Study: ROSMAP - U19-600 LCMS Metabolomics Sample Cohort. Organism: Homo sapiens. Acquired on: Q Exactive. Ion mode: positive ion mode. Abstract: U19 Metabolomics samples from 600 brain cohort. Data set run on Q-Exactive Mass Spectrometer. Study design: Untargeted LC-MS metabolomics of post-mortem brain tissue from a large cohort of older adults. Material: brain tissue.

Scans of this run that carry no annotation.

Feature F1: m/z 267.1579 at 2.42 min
[[267.1568, 100.0%]; [99.0444, 15.9%]; [209.1159, 14.3%]; [109.0652, 12.9%]; [231.1381, 11.9%]; [173.0964, 11.6%]; [149.0959, 11.5%]; [191.1065, 10.8%]; [123.0808, 10.6%]; [57.0707, 8.5%]; [85.0654, 8.2%]; [244.8860, 8.1%]; [195.8598, 7.9%]; [225.9153, 7.5%]; [221.9453, 7.4%]; [250.1799, 7.4%]; [226.9552, 7.4%]; [167.1067, 7.1%]; [125.0966, 6.6%]; [220.7800, 6.5%]; [69.0705, 5.8%]; [224.9608, 5.6%]]

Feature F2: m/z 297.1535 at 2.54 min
[[297.1534, 100.0%]; [237.1211, 75.0%]; [194.1153, 47.2%]; [238.1244, 10.4%]; [83.0222, 5.0%]; [279.0862, 4.7%]; [195.1189, 4.3%]; [149.0599, 3.5%]; [221.0812, 2.9%]; [70.0658, 2.5%]; [87.0446, 2.3%]; [245.1171, 1.7%]; [97.0653, 1.4%]; [195.8955, 1.4%]; [107.0859, 1.3%]; [192.0474, 1.3%]; [181.0493, 1.3%]; [232.9224, 1.3%]; [131.0494, 1.2%]; [131.0856, 1.2%]; [125.0964, 1.2%]; [99.0446, 1.2%]]

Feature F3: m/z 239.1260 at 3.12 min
[[239.1254, 100.0%]; [165.0889, 27.5%]; [123.0807, 27.0%]; [99.0446, 21.7%]; [95.0861, 19.8%]; [193.1224, 18.6%]; [95.0497, 17.7%]; [89.0605, 16.8%]; [139.1120, 16.6%]; [137.0965, 15.2%]; [109.1016, 15.0%]; [133.0860, 14.8%]; [109.0651, 14.6%]; [121.1015, 13.9%]; [97.0652, 13.7%]; [81.0705, 13.5%]; [133.1014, 12.8%]; [111.0809, 10.6%]; [175.1129, 10.5%]; [176.9722, 10.4%]; [222.1489, 10.4%]; [195.1233, 10.0%]]

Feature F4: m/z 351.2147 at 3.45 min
[[351.2143, 100.0%]; [99.0444, 8.6%]; [90.9771, 7.2%]; [153.0911, 6.6%]; [125.0963, 6.3%]; [109.0652, 6.0%]; [193.1224, 5.4%]; [111.0444, 4.9%]; [333.2043, 4.6%]; [211.1333, 4.5%]; [70.0659, 4.4%]; [95.0860, 3.8%]; [80.9484, 3.7%]; [91.8887, 3.3%]; [149.0962, 3.3%]; [123.0804, 3.2%]; [284.7464, 3.2%]; [166.2004, 3.1%]; [127.0758, 3.1%]; [97.9488, 3.0%]; [129.0548, 3.0%]; [297.7137, 2.9%]]

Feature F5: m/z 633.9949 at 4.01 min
[[72.0815, 100.0%]; [372.8222, 13.6%]; [249.0546, 12.8%]; [131.0493, 11.2%]; [58.0660, 6.9%]; [379.2862, 6.5%]; [193.8608, 5.6%]; [548.7231, 5.2%]; [246.8223, 5.2%]; [548.7721, 5.1%]; [421.8978, 4.9%]; [53.0152, 4.2%]; [53.9358, 4.1%]]

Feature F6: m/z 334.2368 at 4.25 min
[[334.2354, 100.0%]; [111.0444, 11.1%]; [80.9485, 9.1%]; [90.9771, 6.2%]; [171.1387, 5.3%]; [81.0706, 4.9%]; [129.0547, 4.9%]; [144.0001, 4.3%]; [292.1520, 4.1%]; [135.1169, 4.0%]; [299.1854, 4.0%]; [153.1275, 3.8%]; [67.0549, 3.8%]; [82.9453, 3.8%]; [154.0941, 3.6%]; [213.2574, 3.5%]; [194.1158, 3.4%]; [89.9695, 3.3%]; [127.9803, 3.2%]]

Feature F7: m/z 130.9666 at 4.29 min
[[87.0046, 100.0%]; [113.9640, 91.0%]; [88.0048, 16.8%]; [107.9508, 16.1%]; [86.0970, 15.6%]; [112.9670, 11.5%]; [130.9664, 10.7%]; [62.9298, 10.7%]; [125.9612, 10.3%]; [89.9404, 10.2%]; [88.0237, 9.7%]; [71.9301, 9.6%]; [72.9378, 9.0%]; [115.9644, 8.5%]; [96.0098, 8.4%]; [77.9994, 8.3%]; [121.9663, 7.8%]; [89.0026, 7.3%]; [97.0104, 6.9%]; [122.0194, 6.3%]; [98.0077, 5.4%]; [117.9597, 3.1%]]

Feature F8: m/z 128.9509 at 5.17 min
[[87.0046, 100.0%]; [113.9641, 77.0%]; [112.9672, 17.6%]; [96.0098, 13.6%]; [77.9994, 8.5%]; [86.0070, 5.4%]; [111.9688, 4.8%]; [98.0141, 3.9%]; [74.0972, 3.7%]; [97.0081, 3.3%]; [84.0450, 2.7%]; [84.0814, 2.3%]; [88.9531, 2.0%]; [74.0244, 1.9%]; [57.0707, 1.9%]; [59.0612, 1.7%]; [72.9378, 1.4%]; [85.0402, 1.3%]; [70.0659, 1.2%]; [128.9536, 1.2%]; [91.8879, 1.2%]; [88.1127, 1.1%]]

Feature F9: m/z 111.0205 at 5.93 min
[[87.0046, 100.0%]; [88.0048, 39.1%]; [97.0100, 21.4%]; [89.0025, 18.1%]; [96.0099, 10.2%]; [98.0077, 9.5%]; [77.9994, 7.7%]; [72.9379, 4.1%]; [90.9484, 3.0%]; [69.0455, 1.5%]; [99.0144, 1.1%]]

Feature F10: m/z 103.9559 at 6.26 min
[[62.9299, 100.0%]; [58.0661, 17.8%]; [60.0565, 9.0%]; [64.9281, 7.9%]; [95.0496, 5.5%]; [64.0166, 3.8%]; [60.9585, 3.6%]]

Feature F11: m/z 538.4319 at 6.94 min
[[283.2632, 100.0%]; [284.2668, 16.6%]; [89.0603, 15.5%]; [355.3891, 9.8%]; [397.0617, 8.6%]; [494.8488, 8.5%]; [107.8524, 8.2%]; [383.0566, 8.2%]; [477.0357, 8.1%]; [289.6980, 8.1%]; [145.8351, 7.9%]; [106.9724, 7.5%]; [219.8508, 7.5%]; [150.1719, 7.3%]; [56.0860, 7.1%]; [51.9584, 5.8%]]

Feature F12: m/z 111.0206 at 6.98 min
[[88.0048, 100.0%]; [97.0100, 54.6%]; [89.0026, 46.1%]; [98.0077, 29.0%]; [87.0046, 26.8%]; [69.0455, 21.0%]; [70.0658, 9.6%]; [91.8873, 4.8%]; [68.0502, 4.4%]; [98.9619, 4.2%]; [71.0612, 4.1%]; [93.0453, 3.9%]; [95.0609, 3.7%]; [94.0293, 2.8%]; [106.0154, 2.6%]; [77.9994, 2.0%]; [80.0005, 2.0%]; [66.0346, 1.8%]]

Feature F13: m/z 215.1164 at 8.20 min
[[193.0034, 100.0%]; [80.9485, 74.4%]; [192.0193, 28.0%]; [90.9772, 17.2%]; [194.0176, 9.7%]; [192.0020, 7.0%]; [174.0904, 6.0%]; [70.0658, 5.1%]; [173.0823, 5.0%]; [194.0069, 4.6%]; [134.0714, 2.8%]; [175.0979, 2.6%]; [130.9668, 2.2%]; [149.9976, 2.0%]; [174.9925, 2.0%]; [148.9774, 1.9%]; [147.0389, 1.9%]; [133.0637, 1.8%]; [107.9672, 1.7%]; [202.9988, 1.6%]; [95.0609, 1.6%]; [174.0779, 1.6%]]

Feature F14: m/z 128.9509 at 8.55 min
[[87.0046, 100.0%]; [113.9640, 79.9%]; [77.9994, 11.4%]; [96.0098, 7.5%]; [86.0070, 6.4%]; [111.9687, 5.7%]; [112.9671, 1.9%]; [72.9376, 1.2%]]
